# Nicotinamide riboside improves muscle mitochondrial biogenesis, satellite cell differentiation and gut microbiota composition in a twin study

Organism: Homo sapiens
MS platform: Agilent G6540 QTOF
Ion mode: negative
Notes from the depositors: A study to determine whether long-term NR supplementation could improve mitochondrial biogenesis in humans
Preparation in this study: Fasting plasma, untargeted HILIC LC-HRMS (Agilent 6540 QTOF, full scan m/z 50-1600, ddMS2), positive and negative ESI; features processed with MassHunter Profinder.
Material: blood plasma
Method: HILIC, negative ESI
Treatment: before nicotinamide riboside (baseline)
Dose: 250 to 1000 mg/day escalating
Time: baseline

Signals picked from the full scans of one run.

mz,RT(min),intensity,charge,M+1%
579.000,0.93,9.7e2,-,-
494.998,0.93,8.9e2,-,-
346.993,0.94,1.0e3,-,-
664.994,0.94,9.6e2,-,-
458.989,0.94,9.1e2,-,-
560.996,0.94,9.0e2,-,-
338.997,0.94,8.5e2,-,-
500.992,0.95,1.1e3,-,-
737.532,0.95,1.1e3,-,-
348.995,0.95,8.8e2,-,-
658.995,0.95,8.8e2,-,-
773.580,0.95,8.3e2,-,-
846.998,0.95,7.6e2,-,-
374.987,0.96,9.6e2,-,-
354.991,0.96,8.7e2,-,-
526.992,0.96,8.6e2,-,-
751.002,0.96,7.6e2,-,-
789.008,0.98,8.5e2,-,-
827.005,0.98,7.8e2,-,-
370.996,1.02,1.1e3,-,-
698.996,1.02,1.1e3,-,-
168.990,1.02,1.1e3,-,-
733.004,1.02,1.1e3,-,-
438.998,1.02,1.1e3,-,-
611.000,1.02,1.0e3,1,42
723.006,1.02,9.6e2,-,-
725.006,1.02,9.0e2,-,-
677.005,1.02,8.9e2,-,-
364.996,1.02,8.7e2,-,-
410.998,1.02,8.5e2,-,-
627.002,1.02,8.4e2,-,-
238.996,1.02,8.2e2,-,-
809.006,1.02,8.1e2,-,-
729.003,1.02,7.7e2,-,-
867.000,1.02,7.6e2,-,-
783.004,1.02,7.6e2,-,-
252.992,1.03,1.2e3,-,-
306.999,1.03,1.2e3,-,-
316.998,1.03,1.2e3,-,-
618.997,1.03,1.2e3,-,-
454.999,1.03,1.2e3,-,-
616.999,1.03,1.1e3,-,-
192.992,1.03,1.1e3,-,-
572.994,1.03,1.1e3,-,-
208.985,1.03,1.1e3,-,-
689.009,1.03,1.1e3,-,-
663.002,1.03,1.1e3,-,-
380.997,1.03,1.1e3,-,-
777.016,1.03,1.1e3,-,-
615.000,1.03,1.1e3,-,-
354.998,1.03,1.0e3,-,-
348.996,1.03,1.0e3,-,-
561.000,1.03,1.0e3,-,-
508.997,1.03,1.0e3,-,-
601.003,1.03,9.9e2,-,-
759.007,1.03,9.9e2,-,-
606.996,1.03,9.9e2,-,-
863.010,1.03,9.7e2,-,-
649.004,1.03,9.6e2,-,-
224.996,1.03,9.6e2,-,-
797.004,1.03,9.6e2,-,-
802.557,1.03,9.6e2,-,-
767.008,1.03,9.5e2,-,-
844.999,1.03,9.5e2,-,-
209.003,1.03,9.2e2,-,-
260.997,1.03,9.2e2,-,-
755.003,1.03,9.1e2,-,-
695.003,1.03,9.0e2,-,-
683.007,1.03,9.0e2,-,-
693.003,1.03,8.7e2,-,-
765.000,1.03,8.7e2,-,-
719.005,1.03,8.4e2,-,-
330.996,1.03,8.3e2,-,-
807.004,1.03,8.3e2,-,-
266.990,1.03,8.1e2,-,-
721.006,1.03,7.8e2,-,-
861.009,1.03,7.6e2,-,-
991.016,1.03,7.6e2,-,-
835.003,1.03,7.6e2,-,-
132.868,1.03,7.5e2,-,-
619.007,1.04,1.2e3,-,-
212.994,1.04,1.2e3,-,-
212.979,1.04,1.1e3,-,-
587.001,1.04,1.1e3,-,-
657.003,1.04,1.1e3,-,-
312.991,1.04,1.1e3,-,-
779.006,1.04,1.1e3,-,-
398.997,1.04,1.1e3,-,-
603.005,1.04,1.1e3,-,-
436.995,1.04,1.1e3,-,-
599.001,1.04,1.1e3,-,-
659.000,1.04,1.1e3,-,-
442.999,1.04,1.1e3,-,-
460.996,1.04,1.0e3,-,-
542.999,1.04,1.0e3,-,-
747.004,1.04,1.0e3,-,-
496.997,1.04,1.0e3,-,-
588.997,1.04,1.0e3,-,-
94.995,1.04,1.0e3,-,-
715.006,1.04,1.0e3,-,-
653.004,1.04,1.0e3,-,-
781.007,1.04,1.0e3,-,-
314.995,1.04,9.8e2,-,-
254.989,1.04,9.7e2,-,-
731.005,1.04,9.5e2,-,-
643.000,1.04,9.2e2,-,-
743.009,1.04,9.2e2,-,-
717.005,1.04,9.0e2,-,-
847.008,1.04,8.9e2,-,-
703.005,1.04,8.8e2,-,-
705.002,1.04,8.6e2,-,-
661.010,1.04,8.4e2,-,-
799.003,1.04,8.4e2,-,-
242.989,1.04,8.3e2,-,-
330.989,1.04,8.2e2,-,-
222.983,1.04,8.1e2,-,-
849.004,1.04,8.1e2,-,-
753.001,1.04,8.0e2,-,-
825.006,1.04,7.9e2,-,-
621.005,1.04,7.8e2,-,-
246.982,1.04,7.8e2,-,-
875.011,1.04,7.7e2,-,-
957.009,1.04,7.6e2,-,-
547.004,1.05,1.2e3,-,-
624.995,1.05,1.1e3,-,-
609.000,1.05,1.1e3,-,-
685.001,1.05,1.0e3,-,-
134.865,1.05,1.0e3,-,-
620.996,1.05,1.0e3,-,-
562.999,1.05,1.0e3,-,-
585.002,1.05,1.0e3,-,-
687.004,1.05,9.9e2,-,-
661.000,1.05,9.9e2,-,-
446.997,1.05,9.6e2,-,-
576.999,1.05,9.2e2,-,-
675.006,1.05,9.2e2,-,-
428.997,1.05,9.1e2,-,-
204.992,1.05,9.0e2,-,-
415.001,1.05,8.9e2,-,-
711.005,1.05,8.1e2,-,-
833.008,1.05,7.7e2,-,-
891.019,1.05,7.7e2,-,-
524.998,1.06,1.1e3,-,-
672.999,1.06,1.0e3,-,-
316.992,1.06,9.9e2,-,-
494.991,1.06,9.0e2,-,-
828.997,1.06,8.6e2,-,-
282.998,1.06,8.5e2,-,-
678.999,1.07,1.0e3,-,-
787.004,1.07,9.9e2,-,-
691.003,1.07,9.2e2,-,-
1033.991,1.07,8.7e2,1,73
811.007,1.07,8.6e2,-,-
768.997,1.07,7.9e2,-,-
785.009,1.07,7.7e2,-,-
328.996,1.07,7.7e2,-,-
302.989,1.07,7.5e2,-,-
396.990,1.08,1.1e3,-,-
360.993,1.08,9.7e2,-,-
810.996,1.08,8.0e2,-,-
298.995,1.09,8.8e2,-,-
637.000,1.09,7.9e2,-,-
536.994,1.09,7.9e2,-,-
448.995,1.10,1.0e3,-,-
487.004,1.11,1.0e3,-,-
430.988,1.11,8.5e2,-,-
500.991,1.11,8.5e2,-,-
580.993,1.11,7.7e2,-,-
693.000,1.12,7.5e2,-,-
466.994,1.13,8.8e2,-,-
588.330,1.13,8.1e2,-,-
488.988,1.13,8.1e2,-,-
236.979,1.14,8.9e2,-,-
827.011,1.14,8.5e2,-,-
787.010,1.14,7.7e2,-,-
636.350,1.15,1.1e3,-,-
426.991,1.15,1.1e3,-,-
634.331,1.15,1.0e3,-,-
575.001,1.15,9.3e2,-,-
181.052,1.15,9.2e2,-,-
524.336,1.15,9.0e2,-,-
537.005,1.15,8.2e2,-,-
296.994,1.15,8.1e2,-,-
547.003,1.16,8.7e2,-,-
418.990,1.16,8.5e2,-,-
613.003,1.16,8.4e2,-,-
511.000,1.17,1.1e3,-,-
590.996,1.17,1.1e3,-,-
556.315,1.17,8.0e2,-,-
362.994,1.18,8.2e2,-,-
633.007,1.18,8.2e2,-,-
714.999,1.18,7.9e2,-,-
545.002,1.19,1.1e3,-,-
306.998,1.19,1.0e3,-,-
370.993,1.19,9.1e2,-,-
330.995,1.19,8.7e2,-,-
741.007,1.19,8.6e2,1,53
724.999,1.19,8.6e2,-,-
584.994,1.19,8.4e2,-,-
782.996,1.19,7.7e2,-,-
